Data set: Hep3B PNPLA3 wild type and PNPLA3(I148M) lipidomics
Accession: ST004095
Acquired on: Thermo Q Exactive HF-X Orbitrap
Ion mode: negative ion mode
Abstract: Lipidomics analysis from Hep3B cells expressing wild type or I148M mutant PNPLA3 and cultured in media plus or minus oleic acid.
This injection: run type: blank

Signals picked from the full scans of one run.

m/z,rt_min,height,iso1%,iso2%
1093.2412,10.88,3.1e4,-,-
398.3724,10.88,2.1e4,-,-
285.2073,10.88,2.1e4,-,-
977.7655,10.90,3.2e4,57,-
335.8909,10.90,1.4e4,-,-
492.8992,10.91,1.7e4,-,-
440.8888,10.93,2.7e4,-,-
332.9221,10.93,1.7e4,-,-
226.9847,10.93,1.4e4,-,-
249.0325,10.93,1.2e4,-,-
469.4263,10.95,1.4e4,-,-
462.8800,10.98,2.1e4,-,-
233.1546,10.98,1.9e4,-,-
297.2435,10.98,1.3e4,-,-
456.4143,10.99,1.7e4,-,-
504.9366,10.99,1.6e4,-,-
210.9161,10.99,1.4e4,-,-
511.4737,10.99,1.4e4,-,-
396.8909,11.01,1.5e4,-,-
598.8552,11.01,1.4e4,-,-
269.2125,11.01,1.2e4,-,-
269.8612,11.01,1.2e4,-,-
686.8395,11.02,2.9e4,-,-
842.6031,11.02,2.3e4,-,-
572.8547,11.02,1.8e4,-,-
728.6447,11.02,1.2e4,-,-
221.1545,11.04,1.3e4,-,-
296.9816,11.06,1.3e4,-,-
629.4431,11.06,1.2e4,-,-
534.8877,11.10,1.6e4,-,-
311.2231,11.10,1.5e4,-,-
257.1760,11.10,1.4e4,-,-
862.5951,11.10,1.4e4,-,-
771.5785,11.10,1.2e4,-,-
472.9175,11.12,1.7e4,-,-
863.0735,11.12,1.4e4,-,-
367.9069,11.12,1.3e4,-,-
691.5557,11.12,1.2e4,-,-
527.4678,11.12,8.6e3,-,-
226.9848,11.13,1.1e4,-,-
335.8910,11.13,1.1e4,-,-
315.1159,11.15,1.5e4,-,-
355.1587,11.15,1.3e4,-,-
761.5997,11.15,1.2e4,-,-
286.0270,11.15,1.1e4,-,-
585.3441,11.15,1.0e4,-,-
302.8289,11.16,1.6e4,-,-
628.8750,11.16,1.1e4,-,-
213.0768,11.16,1.1e4,-,-
409.3118,11.18,1.6e4,-,-
437.4002,11.18,1.2e4,-,-
239.1289,11.18,1.2e4,-,-
469.4265,11.18,1.2e4,-,-
257.9391,11.18,8.5e3,-,-
718.8564,11.19,1.9e4,-,-
858.5742,11.19,1.3e4,-,-
724.8733,11.19,1.1e4,-,-
608.8932,11.21,1.4e4,-,-
374.9068,11.21,1.3e4,-,-
224.9990,11.21,1.3e4,-,-
243.9530,11.22,1.2e4,-,-
640.8412,11.22,1.1e4,-,-
309.1719,11.22,9.6e3,-,-
861.5342,11.22,8.8e3,-,-
294.1795,11.24,1.9e4,-,-
602.8753,11.24,1.7e4,-,-
691.5555,11.24,1.4e4,-,-
212.8816,11.24,1.4e4,-,-
215.0048,11.24,1.2e4,-,-
708.8313,11.25,1.2e4,-,-
399.1844,11.27,1.6e4,-,-
717.6133,11.27,1.4e4,-,-
758.5882,11.27,1.3e4,-,-
313.1652,11.27,1.2e4,-,-
396.8912,11.27,1.2e4,-,-
484.4459,11.27,1.1e4,-,-
506.9818,11.27,1.0e4,-,-
333.9381,11.27,9.4e3,-,-
712.8433,11.29,1.5e4,-,-
340.2033,11.30,1.5e4,-,-
336.9418,11.30,1.3e4,-,-
670.8625,11.30,1.3e4,-,-
773.6422,11.30,1.3e4,-,-
243.1237,11.32,1.4e4,-,-
297.1618,11.32,1.2e4,-,-
811.6201,11.33,2.3e4,-,-
530.3102,11.33,1.3e4,-,-
315.1160,11.33,1.3e4,-,-
214.5062,11.35,3.7e4,-,-
272.8609,11.35,1.7e4,-,-
598.8554,11.35,1.5e4,-,-
299.2593,11.35,1.5e4,-,-
302.8321,11.35,1.2e4,-,-
269.8614,11.35,9.5e3,-,-
247.9827,11.35,9.3e3,-,-
523.5099,11.36,2.1e4,-,-
242.9059,11.36,1.7e4,-,-
270.8601,11.36,1.4e4,-,-
306.9194,11.36,1.2e4,-,-
572.9242,11.36,1.1e4,-,-
298.1563,11.36,1.0e4,-,-
239.9027,11.36,1.0e4,-,-
472.0824,11.36,8.8e3,-,-
299.2227,11.36,7.5e3,-,-
857.6088,11.38,1.5e4,-,-
355.1586,11.38,1.0e4,-,-
297.2436,11.41,1.2e4,-,-
216.9807,11.41,1.2e4,-,-
226.9847,11.41,1.0e4,-,-
484.4459,11.42,1.3e4,-,-
257.1395,11.42,1.3e4,-,-
634.8267,11.42,1.1e4,-,-
396.8915,11.42,8.9e3,-,-
277.1447,11.44,1.6e4,-,-
812.6240,11.44,1.3e4,-,-
394.8923,11.44,1.2e4,-,-
215.1380,11.45,1.6e4,-,-
374.9067,11.45,1.5e4,-,-
383.3533,11.45,1.3e4,-,-
230.9098,11.45,1.3e4,-,-
466.8994,11.45,1.1e4,-,-
312.8884,11.47,9.6e3,-,-
333.0959,11.47,9.4e3,-,-
743.6344,11.48,3.1e4,-,-
469.4264,11.48,1.2e4,-,-
330.0364,11.48,1.1e4,-,-
487.9997,11.48,1.0e4,-,-
235.0848,11.48,9.3e3,-,-
404.9297,11.50,1.9e4,-,-
285.9088,11.50,1.4e4,-,-
249.9701,11.50,7.2e3,-,-
560.8863,11.51,2.0e4,-,-
273.0343,11.51,1.8e4,-,-
862.5952,11.51,1.4e4,-,-
373.0500,11.51,1.3e4,-,-
776.8198,11.51,9.2e3,-,-
334.9975,11.51,8.9e3,-,-
269.2125,11.53,1.5e4,-,-
283.1918,11.53,1.4e4,-,-
306.9193,11.53,1.1e4,-,-
271.1916,11.53,1.1e4,-,-
822.8139,11.53,9.8e3,-,-
566.9052,11.54,1.6e4,-,-
760.8439,11.54,1.3e4,-,-
442.8944,11.54,1.3e4,-,-
260.9165,11.54,1.3e4,-,-
229.0077,11.54,1.2e4,-,-
267.0100,11.54,1.1e4,-,-
248.8889,11.54,1.1e4,-,-
402.9852,11.54,1.1e4,-,-
717.6122,11.56,1.3e4,-,-
441.3951,11.56,1.1e4,-,-
672.8606,11.56,1.0e4,-,-
732.6267,11.56,1.0e4,-,-
210.9162,11.57,1.7e4,-,-
229.9371,11.57,1.5e4,-,-
215.0046,11.57,1.3e4,-,-
712.8415,11.57,1.2e4,-,-
420.9062,11.57,1.1e4,-,-
231.0872,11.57,1.0e4,-,-
228.8962,11.57,9.5e3,-,-
437.3999,11.59,1.4e4,-,-
355.1584,11.59,1.1e4,-,-
249.9715,11.59,1.1e4,-,-
646.8579,11.59,1.0e4,-,-
462.8801,11.61,2.0e4,-,-
572.8547,11.61,1.3e4,-,-
497.4587,11.61,1.0e4,-,-
217.1123,11.62,1.4e4,-,-
373.0505,11.64,1.6e4,-,-
816.6072,11.64,1.6e4,-,-
676.8812,11.64,1.3e4,-,-
385.9390,11.64,1.3e4,-,-
246.0928,11.64,1.1e4,-,-
213.1130,11.64,1.1e4,-,-
311.2230,11.65,1.1e4,-,-
472.0822,11.65,8.9e3,-,-
394.8923,11.67,1.4e4,-,-
249.0331,11.68,1.4e4,-,-
271.1921,11.68,1.1e4,-,-
214.5044,11.70,2.4e4,-,-
691.5560,11.70,1.3e4,-,-
718.8579,11.70,1.3e4,-,-
229.0901,11.70,1.2e4,-,-
409.3112,11.70,1.2e4,-,-
371.1534,11.70,9.7e3,-,-
313.1651,11.71,1.5e4,-,-
298.1567,11.71,1.4e4,-,-
241.1082,11.71,1.2e4,-,-
356.9244,11.71,8.7e3,-,-
779.6410,11.73,1.2e4,-,-
242.9059,11.74,1.6e4,-,-
398.9124,11.74,1.1e4,-,-
640.8424,11.76,1.8e4,-,-
272.8610,11.76,1.6e4,-,-
871.6248,11.76,1.5e4,-,-
230.9098,11.76,1.3e4,-,-
295.9517,11.76,1.2e4,-,-
303.9136,11.76,1.0e4,-,-
734.8326,11.76,9.5e3,-,-
